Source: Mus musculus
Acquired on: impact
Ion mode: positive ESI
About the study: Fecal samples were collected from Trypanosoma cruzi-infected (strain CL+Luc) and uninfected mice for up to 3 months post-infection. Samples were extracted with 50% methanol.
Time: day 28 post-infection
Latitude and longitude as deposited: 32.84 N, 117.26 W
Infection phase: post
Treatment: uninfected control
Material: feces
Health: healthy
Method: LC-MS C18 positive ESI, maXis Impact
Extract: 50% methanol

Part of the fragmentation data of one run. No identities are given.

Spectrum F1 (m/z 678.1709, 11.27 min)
117.096 , 85 / 175.138 , 71 /
389.254 , 95 / 409.271 , 88 /
438.291 , 83 / 447.295 , 100 /
467.312 , 85 / 505.337 , 91 /
563.379 , 67 / 674.701 , 77

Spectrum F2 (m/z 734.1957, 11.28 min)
117.095 , 100 / 175.137 , 84 /
424.273 , 81 / 447.295 , 86 /
453.296 , 77 / 482.314 , 81 /
505.335 , 77 / 511.337 , 74 /
686.805 , 71 / 687.138 , 86

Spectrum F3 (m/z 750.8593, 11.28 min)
117.095 , 79 / 417.267 , 86 /
438.288 , 81 / 446.288 , 80 /
447.293 , 85 / 475.308 , 100 /
504.330 , 96 / 562.369 , 76 /
679.462 , 72 / 737.499 , 76

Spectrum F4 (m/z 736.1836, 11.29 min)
117.095 , 97 / 395.254 , 83 /
409.269 , 94 / 424.273 , 100 /
438.290 , 91 / 447.295 , 98 /
453.295 , 91 / 467.310 , 89 /
482.315 , 88 / 687.140 , 76

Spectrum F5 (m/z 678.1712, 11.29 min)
117.096 , 81 / 175.137 , 72 /
389.254 , 85 / 438.290 , 77 /
447.295 , 100 / 467.311 , 72 /
505.336 , 80 / 674.699 , 87 /
674.952 , 91 / 675.201 , 72

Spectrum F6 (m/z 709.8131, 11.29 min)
686.805 , 87 / 687.138 , 100 /
687.473 , 64 / 687.807 , 40 /
688.141 , 11 / 706.150 , 15 /
706.486 , 19 / 706.818 , 16 /
707.157 , 7 / 707.475 , 9

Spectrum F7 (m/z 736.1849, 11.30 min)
117.096 , 82 / 395.254 , 77 /
409.271 , 80 / 424.275 , 83 /
447.295 , 78 / 453.296 , 100 /
482.316 , 95 / 511.338 , 77 /
540.358 , 74 / 679.462 , 77

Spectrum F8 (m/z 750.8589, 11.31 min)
409.269 , 5 / 417.268 , 6 /
438.290 , 6 / 446.290 , 6 /
447.296 , 7 / 475.311 , 6 /
504.330 , 6 / 533.354 , 5 /
737.501 , 5 / 750.848 , 100

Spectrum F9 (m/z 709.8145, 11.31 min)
686.804 , 89 / 687.139 , 100 /
687.474 , 73 / 687.807 , 33 /
688.140 , 15 / 706.151 , 30 /
706.486 , 38 / 706.823 , 26 /
707.155 , 15 / 707.481 , 9

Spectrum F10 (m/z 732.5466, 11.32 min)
117.096 , 89 / 409.271 , 79 /
424.277 , 84 / 438.292 , 77 /
447.295 , 99 / 453.296 , 95 /
467.312 , 76 / 482.318 , 100 /
505.337 , 77 / 511.339 , 74

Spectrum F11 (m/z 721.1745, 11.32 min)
389.253 , 71 / 409.268 , 84 /
438.291 , 81 / 447.296 , 82 /
460.302 , 85 / 467.314 , 74 /
489.325 , 82 / 496.332 , 76 /
701.484 , 87 / 701.811 , 100

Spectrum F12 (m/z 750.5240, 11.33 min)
117.096 , 5 / 438.290 , 5 /
446.286 , 5 / 447.296 , 4 /
467.313 , 4 / 475.308 , 4 /
504.331 , 5 / 563.379 , 4 /
737.504 , 4 / 750.513 , 100

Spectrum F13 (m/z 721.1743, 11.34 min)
117.096 , 100 / 389.253 , 74 /
409.270 , 81 / 431.282 , 70 /
447.296 , 97 / 460.303 , 80 /
467.312 , 76 / 505.337 , 77 /
621.420 , 72 / 679.464 , 75

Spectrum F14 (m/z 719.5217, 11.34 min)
117.096 , 92 / 175.138 , 82 /
431.281 , 68 / 467.312 , 67 /
505.334 , 75 / 563.379 , 66 /
621.421 , 69 / 679.459 , 72 /
716.490 , 100 / 716.825 , 67

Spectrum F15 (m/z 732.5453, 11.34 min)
117.096 , 97 / 424.276 , 100 /
438.290 , 82 / 447.297 , 90 /
453.296 , 93 / 482.317 , 85 /
511.338 , 79 / 540.358 , 76 /
679.463 , 72 / 709.471 , 73

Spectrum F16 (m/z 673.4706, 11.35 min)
99.085 , 42 / 108.091 , 43 /
117.096 , 100 / 157.124 , 41 /
175.136 , 40 / 233.182 , 45 /
447.288 , 60 / 505.335 , 58 /
563.379 , 58 / 621.415 , 41

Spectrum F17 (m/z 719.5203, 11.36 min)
117.096 , 100 / 175.138 , 83 /
402.261 , 82 / 431.281 , 99 /
438.291 , 92 / 447.293 , 86 /
460.303 , 86 / 505.335 , 87 /
621.419 , 88 / 679.461 , 90

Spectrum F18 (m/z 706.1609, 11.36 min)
438.288 , 22 / 447.293 , 25 /
467.312 , 22 / 496.331 , 21 /
679.459 , 22 / 686.804 , 93 /
687.138 , 100 / 687.472 , 49 /
687.807 , 25 / 703.227 , 26

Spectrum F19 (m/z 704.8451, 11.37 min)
447.294 , 16 / 686.802 , 47 /
687.138 , 36 / 687.472 , 21 /
701.478 , 66 / 701.815 , 100 /
702.147 , 65 / 702.483 , 30 /
702.977 , 16 / 703.225 , 22

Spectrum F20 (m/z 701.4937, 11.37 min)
117.096 , 68 / 389.253 , 71 /
409.271 , 68 / 438.290 , 100 /
447.293 , 82 / 467.309 , 73 /
505.335 , 80 / 563.374 , 67 /
621.421 , 71 / 679.462 , 75

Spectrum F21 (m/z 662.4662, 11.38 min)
99.086 , 50 / 115.080 , 51 /
117.096 , 100 / 133.090 , 68 /
175.138 , 48 / 417.263 , 50 /
439.281 , 50 / 461.299 , 46 /
497.330 , 80 / 548.356 , 55

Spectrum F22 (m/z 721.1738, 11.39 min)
117.096 , 4 / 409.272 , 4 /
431.284 , 5 / 438.291 , 4 /
447.295 , 4 / 460.305 , 5 /
467.312 , 4 / 489.324 , 4 /
679.462 , 4 / 721.163 , 100

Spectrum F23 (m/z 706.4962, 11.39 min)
389.255 , 8 / 409.271 , 9 /
438.291 , 8 / 447.296 , 9 /
467.313 , 8 / 496.333 , 8 /
686.805 , 14 / 687.141 , 15 /
687.476 , 8 / 706.488 , 100

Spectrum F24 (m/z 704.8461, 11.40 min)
409.270 , 38 / 438.290 , 40 /
447.295 , 42 / 505.338 , 39 /
679.463 , 38 / 686.806 , 38 /
701.482 , 59 / 701.816 , 100 /
702.150 , 64 / 703.230 , 39

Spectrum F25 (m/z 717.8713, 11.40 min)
117.096 , 73 / 409.272 , 74 /
431.283 , 81 / 438.291 , 85 /
447.294 , 100 / 460.303 , 77 /
467.313 , 70 / 489.324 , 83 /
621.421 , 70 / 679.461 , 78

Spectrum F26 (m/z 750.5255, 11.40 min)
117.096 , 100 / 157.127 , 55 /
175.138 , 61 / 409.269 , 54 /
447.294 , 59 / 505.338 , 67 /
563.379 , 56 / 621.421 , 57 /
679.461 , 70 / 706.489 , 68

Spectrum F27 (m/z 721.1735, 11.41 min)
117.096 , 5 / 402.263 , 4 /
409.271 , 4 / 431.283 , 4 /
438.292 , 4 / 447.295 , 4 /
460.303 , 5 / 467.313 , 4 /
489.326 , 5 / 721.164 , 100

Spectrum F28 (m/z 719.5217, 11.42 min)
117.097 , 100 / 431.283 , 82 /
433.280 , 78 / 447.296 , 84 /
460.306 , 87 / 467.313 , 83 /
505.338 , 86 / 563.379 , 77 /
621.423 , 75 / 679.463 , 78

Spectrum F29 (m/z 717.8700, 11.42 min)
117.096 , 82 / 402.263 , 75 /
409.272 , 78 / 431.283 , 98 /
438.291 , 91 / 447.296 , 85 /
460.304 , 92 / 467.314 , 81 /
489.325 , 100 / 491.323 , 75

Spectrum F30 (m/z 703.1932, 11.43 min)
380.249 , 69 / 389.255 , 75 /
409.271 , 93 / 438.292 , 96 /
447.296 , 100 / 467.312 , 88 /
496.332 , 70 / 563.380 , 74 /
621.420 , 71 / 679.462 , 97

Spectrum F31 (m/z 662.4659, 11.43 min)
117.095 , 80 / 177.117 , 80 /
447.293 , 96 / 453.300 , 100 /
475.308 , 78 / 489.325 , 89 /
505.333 , 93 / 519.334 , 82 /
525.356 , 80 / 621.415 , 98

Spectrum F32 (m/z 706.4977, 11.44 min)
389.254 , 74 / 409.270 , 80 /
438.292 , 100 / 447.296 , 92 /
467.313 , 94 / 496.332 , 73 /
505.335 , 80 / 563.377 , 71 /
621.420 , 77 / 679.462 , 90

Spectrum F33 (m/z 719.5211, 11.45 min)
117.096 , 100 / 175.138 , 79 /
431.284 , 84 / 433.279 , 75 /
447.296 , 95 / 460.305 , 80 /
467.313 , 97 / 489.324 , 87 /
505.337 , 78 / 679.463 , 84

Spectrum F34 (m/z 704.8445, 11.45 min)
389.253 , 73 / 409.271 , 80 /
438.291 , 92 / 447.295 , 100 /
467.312 , 85 / 496.333 , 65 /
505.336 , 85 / 563.379 , 74 /
621.420 , 75 / 679.461 , 91

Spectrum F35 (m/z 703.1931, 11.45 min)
389.253 , 73 / 409.271 , 80 /
438.291 , 100 / 447.295 , 100 /
467.312 , 93 / 496.333 , 80 /
505.336 , 83 / 563.379 , 77 /
621.419 , 78 / 679.464 , 95

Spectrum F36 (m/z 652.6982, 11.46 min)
417.265 , 100 / 438.290 , 93 /
439.285 , 81 / 468.304 , 100 /
496.332 , 72 / 496.828 , 77 /
511.339 , 71 / 526.344 , 70 /
540.363 , 82 / 621.408 , 79

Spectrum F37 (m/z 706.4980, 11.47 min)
389.253 , 71 / 409.270 , 86 /
438.290 , 96 / 447.295 , 90 /
467.312 , 100 / 496.332 , 85 /
505.336 , 82 / 563.379 , 69 /
621.420 , 76 / 679.460 , 95

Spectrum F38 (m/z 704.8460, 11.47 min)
389.253 , 72 / 409.270 , 76 /
438.290 , 95 / 447.294 , 100 /
467.312 , 84 / 496.333 , 75 /
505.335 , 85 / 563.378 , 78 /
621.419 , 81 / 679.460 , 96

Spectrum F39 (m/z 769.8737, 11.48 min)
117.095 , 85 / 175.137 , 81 /
446.288 , 91 / 447.295 , 84 /
467.311 , 84 / 475.310 , 84 /
504.327 , 86 / 505.337 , 80 /
720.830 , 100 / 721.161 , 96

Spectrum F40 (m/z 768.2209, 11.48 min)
117.096 , 84 / 175.138 , 76 /
417.267 , 58 / 447.296 , 60 /
475.309 , 64 / 504.331 , 63 /
720.824 , 69 / 721.165 , 100 /
721.495 , 68 / 737.502 , 56

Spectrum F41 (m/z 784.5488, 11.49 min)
99.085 , 84 / 117.096 , 88 /
410.261 , 84 / 438.289 , 88 /
439.281 , 85 / 468.301 , 88 /
497.323 , 95 / 526.344 , 100 /
555.365 , 82 / 679.461 , 97

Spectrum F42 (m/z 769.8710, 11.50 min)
117.095 , 4 / 157.127 , 4 /
388.245 , 4 / 446.286 , 5 /
447.295 , 4 / 475.309 , 4 /
496.331 , 4 / 533.349 , 4 /
737.502 , 4 / 769.861 , 100

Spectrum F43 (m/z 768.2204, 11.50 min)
117.096 , 100 / 175.138 , 93 /
409.272 , 75 / 447.292 , 83 /
475.309 , 81 / 504.332 , 68 /
505.338 , 66 / 563.377 , 62 /
721.163 , 85 / 737.502 , 65

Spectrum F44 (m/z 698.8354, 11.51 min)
117.096 , 91 / 175.138 , 63 /
389.254 , 58 / 438.289 , 71 /
447.294 , 100 / 467.313 , 66 /
505.336 , 89 / 563.377 , 77 /
621.419 , 77 / 679.461 , 66

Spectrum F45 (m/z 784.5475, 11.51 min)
117.096 , 96 / 410.256 , 85 /
438.291 , 78 / 439.280 , 96 /
439.782 , 74 / 468.302 , 100 /
497.324 , 79 / 526.344 , 94 /
555.363 , 75 / 737.500 , 76

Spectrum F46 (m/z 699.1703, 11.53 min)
117.096 , 88 / 389.252 , 77 /
438.290 , 83 / 447.294 , 100 /
467.311 , 87 / 496.331 , 75 /
505.335 , 90 / 563.376 , 87 /
621.419 , 96 / 679.460 , 80

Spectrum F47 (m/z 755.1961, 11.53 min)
117.096 , 33 / 409.269 , 31 /
424.276 , 32 / 438.292 , 35 /
482.317 , 38 / 540.355 , 30 /
706.152 , 59 / 706.485 , 100 /
706.817 , 59 / 707.156 , 30

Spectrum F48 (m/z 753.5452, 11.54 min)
117.096 , 50 / 175.137 , 48 /
424.274 , 36 / 438.290 , 38 /
447.294 , 42 / 453.294 , 36 /
706.149 , 88 / 706.485 , 100 /
706.821 , 69 / 750.512 , 40

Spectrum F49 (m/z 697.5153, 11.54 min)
117.096 , 89 / 175.137 , 70 /
389.252 , 65 / 409.269 , 98 /
438.290 , 70 / 447.294 , 100 /
467.311 , 80 / 496.330 , 69 /
505.336 , 86 / 563.376 , 61

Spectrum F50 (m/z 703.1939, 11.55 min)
389.252 , 75 / 409.270 , 90 /
438.290 , 100 / 447.295 , 97 /
467.310 , 96 / 496.332 , 81 /
505.336 , 82 / 563.377 , 72 /
621.418 , 78 / 679.460 , 98

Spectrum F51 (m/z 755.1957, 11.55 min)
117.096 , 56 / 424.274 , 51 /
447.294 , 50 / 453.293 , 77 /
482.317 , 82 / 496.334 , 50 /
679.458 , 54 / 706.150 , 86 /
706.480 , 100 / 706.817 , 62

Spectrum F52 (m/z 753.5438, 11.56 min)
117.095 , 67 / 175.137 , 53 /
424.274 , 60 / 438.291 , 51 /
453.295 , 65 / 482.316 , 52 /
706.150 , 92 / 706.486 , 100 /
706.819 , 68 / 737.502 , 57

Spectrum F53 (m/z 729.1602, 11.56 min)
706.151 , 96 / 706.485 , 100 /
706.819 , 67 / 707.156 , 39 /
707.487 , 14 / 725.495 , 14 /
725.834 , 22 / 726.166 , 14 /
726.499 , 7 / 726.835 , 4

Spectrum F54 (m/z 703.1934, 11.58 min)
389.253 , 71 / 409.269 , 83 /
438.291 , 100 / 447.294 , 97 /
467.311 , 99 / 496.332 , 79 /
505.336 , 79 / 563.378 , 70 /
621.419 , 79 / 679.462 , 97

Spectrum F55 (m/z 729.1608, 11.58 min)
706.151 , 92 / 706.486 , 100 /
706.822 , 62 / 707.155 , 33 /
707.488 , 14 / 707.825 , 4 /
725.497 , 22 / 725.832 , 30 /
726.168 , 19 / 726.502 , 10

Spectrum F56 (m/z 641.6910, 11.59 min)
380.251 , 74 / 389.252 , 51 /
438.292 , 100 / 467.310 , 57 /
489.325 , 79 / 496.330 , 92 /
505.335 , 64 / 525.348 , 95 /
563.369 , 66 / 621.413 , 63

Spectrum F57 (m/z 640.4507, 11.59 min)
389.245 , 69 / 402.262 , 68 /
438.292 , 100 / 438.796 , 82 /
476.299 , 67 / 496.338 , 91 /
496.839 , 75 / 511.337 , 70 /
563.369 , 85 / 563.866 , 75

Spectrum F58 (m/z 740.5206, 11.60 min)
117.096 , 6 / 431.283 , 5 /
460.306 , 5 / 467.312 , 5 /
679.459 , 6 / 720.830 , 9 /
721.160 , 8 / 721.500 , 7 /
737.497 , 6 / 740.511 , 100

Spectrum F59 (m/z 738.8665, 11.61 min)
117.096 , 72 / 175.138 , 75 /
447.295 , 74 / 460.303 , 62 /
518.346 , 60 / 621.418 , 68 /
721.162 , 61 / 735.501 , 75 /
735.842 , 100 / 736.170 , 89

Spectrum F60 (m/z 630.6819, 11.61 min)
158.969 , 7 / 226.955 , 5 /
389.255 , 4 / 409.266 , 4 /
438.286 , 3 / 447.292 , 3 /
453.295 , 5 / 518.332 , 3 /
547.372 , 4 / 630.675 , 100

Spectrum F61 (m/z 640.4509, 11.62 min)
349.185 , 51 / 438.294 , 100 /
447.287 , 62 / 467.313 , 72 /
467.818 , 59 / 496.328 , 66 /
505.322 , 55 / 525.353 , 59 /
525.852 , 66 / 554.381 , 50

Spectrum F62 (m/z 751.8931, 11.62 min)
117.097 , 100 / 175.137 , 74 /
438.290 , 84 / 453.297 , 88 /
467.313 , 82 / 482.318 , 89 /
511.338 , 78 / 679.461 , 71 /
709.472 , 68 / 737.505 , 69

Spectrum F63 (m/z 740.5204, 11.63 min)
402.264 , 6 / 409.271 , 5 /
438.290 , 5 / 460.305 , 5 /
467.312 , 6 / 489.326 , 6 /
547.368 , 5 / 621.420 , 5 /
679.463 , 5 / 740.512 , 100

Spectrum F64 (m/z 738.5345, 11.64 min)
117.096 , 100 / 175.138 , 77 /
409.274 , 77 / 431.282 , 74 /
438.291 , 78 / 447.297 , 80 /
489.322 , 84 / 496.332 , 79 /
723.491 , 76 / 735.838 , 87

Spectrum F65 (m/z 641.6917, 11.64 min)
380.244 , 88 / 409.268 , 100 /
438.290 , 63 / 447.292 , 96 /
467.313 , 100 / 505.325 , 63 /
525.355 , 69 / 554.375 , 65 /
554.880 , 63 / 639.394 , 67

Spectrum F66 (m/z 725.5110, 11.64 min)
409.273 , 10 / 438.292 , 9 /
467.312 , 9 / 706.154 , 53 /
706.488 , 59 / 706.823 , 35 /
707.158 , 18 / 721.832 , 14 /
722.166 , 10 / 725.501 , 100

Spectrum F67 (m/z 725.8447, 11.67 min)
409.270 , 8 / 438.291 , 11 /
447.295 , 7 / 467.313 , 10 /
496.335 , 7 / 679.460 , 7 /
706.154 , 25 / 706.490 , 28 /
706.824 , 18 / 725.836 , 100

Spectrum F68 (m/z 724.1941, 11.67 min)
438.291 , 32 / 467.314 , 29 /
679.464 , 25 / 706.153 , 68 /
706.488 , 54 / 706.825 , 26 /
720.829 , 68 / 721.164 , 100 /
721.498 , 68 / 721.832 , 34

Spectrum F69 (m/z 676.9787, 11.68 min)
117.097 , 100 / 175.138 , 67 /
461.286 , 66 / 468.306 , 97 /
482.318 , 68 / 497.331 , 66 /
505.830 , 65 / 525.354 , 65 /
584.386 , 67 / 674.957 , 67

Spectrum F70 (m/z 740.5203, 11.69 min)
117.096 , 4 / 402.262 , 5 /
431.283 , 5 / 438.290 , 5 /
447.295 , 5 / 460.305 , 5 /
467.312 , 4 / 489.323 , 4 /
737.499 , 4 / 740.509 , 100

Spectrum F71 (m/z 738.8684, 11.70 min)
117.096 , 100 / 409.269 , 73 /
431.283 , 81 / 438.290 , 81 /
447.295 , 82 / 460.303 , 76 /
467.311 , 83 / 489.325 , 95 /
679.460 , 73 / 723.490 , 75

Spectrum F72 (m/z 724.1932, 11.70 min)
409.269 , 69 / 438.289 , 79 /
447.295 , 74 / 467.312 , 81 /
505.336 , 75 / 563.377 , 69 /
706.154 , 72 / 720.828 , 66 /
721.162 , 100 / 721.497 , 82

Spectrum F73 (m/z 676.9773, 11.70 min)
117.096 , 100 / 133.091 , 83 /
233.178 , 70 / 381.238 , 85 /
447.291 , 80 / 460.301 , 96 /
489.322 , 70 / 496.332 , 99 /
518.349 , 75 / 613.401 , 76

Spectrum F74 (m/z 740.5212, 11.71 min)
117.096 , 89 / 409.268 , 87 /
431.282 , 99 / 438.290 , 100 /
447.295 , 87 / 460.304 , 100 /
467.311 , 84 / 489.323 , 97 /
518.344 , 81 / 737.503 , 84

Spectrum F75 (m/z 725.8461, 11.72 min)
380.249 , 66 / 409.269 , 82 /
438.290 , 100 / 447.294 , 86 /
467.312 , 93 / 496.332 , 79 /
525.352 , 73 / 621.419 , 78 /
679.462 , 92 / 706.486 , 68

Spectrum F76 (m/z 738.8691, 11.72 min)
117.096 , 82 / 431.282 , 89 /
438.289 , 87 / 447.293 , 92 /
460.304 , 100 / 467.311 , 88 /
489.322 , 82 / 505.335 , 86 /
518.345 , 77 / 679.461 , 79

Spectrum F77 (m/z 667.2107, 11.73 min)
133.091 , 66 / 226.954 , 76 /
395.255 , 56 / 432.272 , 60 /
438.295 , 100 / 475.307 , 75 /
504.327 , 79 / 519.331 , 57 /
526.348 , 63 / 584.386 , 57

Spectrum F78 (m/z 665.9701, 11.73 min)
99.086 , 60 / 117.095 , 60 /
133.091 , 51 / 226.955 , 63 /
475.304 , 56 / 511.334 , 54 /
540.361 , 51 / 663.437 , 49 /
663.946 , 69 / 665.961 , 100

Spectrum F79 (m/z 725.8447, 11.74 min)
389.252 , 60 / 409.270 , 88 /
438.290 , 93 / 447.294 , 85 /
467.311 , 100 / 496.332 , 81 /
505.336 , 72 / 525.352 , 77 /
621.417 , 67 / 679.459 , 70

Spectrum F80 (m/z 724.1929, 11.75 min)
389.252 , 73 / 409.269 , 85 /
438.290 , 100 / 447.295 , 89 /
467.311 , 99 / 496.332 , 85 /
505.334 , 78 / 525.353 , 71 /
621.417 , 78 / 679.459 , 92

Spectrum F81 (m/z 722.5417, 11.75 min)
380.249 , 67 / 409.268 , 86 /
438.289 , 100 / 447.294 , 86 /
467.310 , 95 / 496.332 , 90 /
505.334 , 77 / 525.351 , 70 /
621.419 , 75 / 679.460 , 86

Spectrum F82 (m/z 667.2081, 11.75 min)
117.094 , 95 / 133.091 , 89 /
226.956 , 85 / 431.282 , 70 /
460.302 , 78 / 467.310 , 94 /
475.305 , 78 / 496.330 , 82 /
562.367 , 100 / 569.373 , 77

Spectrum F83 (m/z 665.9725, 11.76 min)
157.126 , 50 / 226.956 , 100 /
409.267 , 55 / 467.314 , 57 /
496.328 , 54 / 504.322 , 55 /
533.349 , 78 / 583.391 , 59 /
621.405 , 50 / 663.443 , 79

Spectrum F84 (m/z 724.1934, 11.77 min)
409.269 , 81 / 438.290 , 100 /
447.294 , 96 / 467.310 , 98 /
496.330 , 81 / 505.335 , 88 /
525.353 , 73 / 563.375 , 86 /
621.418 , 77 / 679.460 , 91

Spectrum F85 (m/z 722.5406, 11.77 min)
389.253 , 61 / 409.269 , 79 /
438.289 , 85 / 447.292 , 83 /
467.310 , 100 / 496.332 , 73 /
505.336 , 60 / 525.350 , 63 /
621.418 , 62 / 679.459 , 68

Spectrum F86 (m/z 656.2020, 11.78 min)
133.090 , 74 / 345.209 , 80 /
432.272 , 98 / 453.299 , 100 /
497.323 , 85 / 504.328 , 86 /
526.347 , 97 / 540.352 , 87 /
555.360 , 77 / 577.372 , 83

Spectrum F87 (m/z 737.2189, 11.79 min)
409.268 , 94 / 431.282 , 100 /
438.289 , 95 / 447.295 , 91 /
460.303 , 100 / 467.310 , 92 /
489.322 , 98 / 496.330 , 95 /
518.342 , 94 / 679.457 , 88

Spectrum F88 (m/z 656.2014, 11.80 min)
175.137 , 86 / 388.244 , 71 /
395.255 , 82 / 447.288 , 75 /
453.297 , 100 / 482.318 , 94 /
504.327 , 74 / 519.333 , 75 /
533.349 , 73 / 554.369 , 78

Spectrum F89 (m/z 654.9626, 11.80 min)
380.241 , 68 / 417.267 , 65 /
424.274 , 62 / 446.287 , 61 /
453.293 , 78 / 467.312 , 62 /
482.321 , 100 / 511.835 , 64 /
651.427 , 81 / 652.432 , 80

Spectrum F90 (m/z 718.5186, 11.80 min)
389.253 , 76 / 409.270 , 73 /
438.291 , 90 / 447.293 , 100 /
467.311 , 71 / 496.331 , 81 /
505.334 , 90 / 563.376 , 76 /
621.419 , 74 / 679.460 , 71

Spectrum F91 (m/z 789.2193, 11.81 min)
117.097 , 67 / 446.287 , 86 /
467.311 , 59 / 475.310 , 57 /
504.331 , 71 / 725.499 , 66 /
725.836 , 63 / 740.176 , 83 /
740.511 , 100 / 740.844 , 58

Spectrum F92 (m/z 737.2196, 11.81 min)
117.095 , 75 / 409.268 , 78 /
431.282 , 97 / 438.289 , 82 /
447.293 , 76 / 460.305 , 81 /
467.312 , 100 / 489.323 , 90 /
496.331 , 77 / 518.345 , 78

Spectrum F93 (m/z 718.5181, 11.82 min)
117.096 , 83 / 389.252 , 65 /
409.270 , 83 / 438.291 , 83 /
447.296 , 100 / 467.312 , 82 /
496.331 , 65 / 505.336 , 91 /
525.356 , 64 / 679.461 , 68

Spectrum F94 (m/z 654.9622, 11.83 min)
117.095 , 58 / 424.276 , 64 /
447.286 , 63 / 468.299 , 74 /
489.328 , 73 / 505.330 , 59 /
525.351 , 100 / 540.354 , 60 /
554.372 , 73 / 652.433 , 58

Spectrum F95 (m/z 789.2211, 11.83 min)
117.097 , 71 / 388.246 , 67 /
389.254 , 63 / 446.288 , 67 /
504.334 , 92 / 533.352 , 80 /
562.369 , 69 / 725.839 , 100 /
740.177 , 71 / 740.509 , 95

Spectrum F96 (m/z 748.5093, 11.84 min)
725.501 , 84 / 725.835 , 100 /
726.169 , 65 / 726.503 , 36 /
726.837 , 14 / 727.171 , 5 /
744.845 , 9 / 745.176 , 9 /
745.513 , 8 / 745.849 , 6

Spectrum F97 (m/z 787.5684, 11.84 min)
117.096 , 89 / 175.138 , 100 /
417.267 , 73 / 446.287 , 67 /
475.312 , 72 / 504.328 , 75 /
563.378 , 67 / 737.499 , 65 /
740.176 , 76 / 740.506 , 71

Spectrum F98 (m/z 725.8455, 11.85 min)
409.270 , 81 / 438.291 , 100 /
447.295 , 82 / 467.311 , 100 /
496.332 , 79 / 505.337 , 69 /
525.352 , 64 / 563.377 , 64 /
621.419 , 69 / 679.460 , 83

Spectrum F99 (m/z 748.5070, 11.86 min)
725.500 , 88 / 725.834 , 100 /
726.168 , 71 / 726.502 , 39 /
726.836 , 18 / 727.177 , 4 /
744.843 , 13 / 745.181 , 15 /
745.514 , 13 / 745.845 , 6

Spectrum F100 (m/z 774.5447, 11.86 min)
380.250 , 26 / 424.276 , 28 /
438.291 , 25 / 453.297 , 26 /
467.311 , 26 / 482.318 , 32 /
725.500 , 84 / 725.834 , 100 /
726.171 , 67 / 726.502 , 30
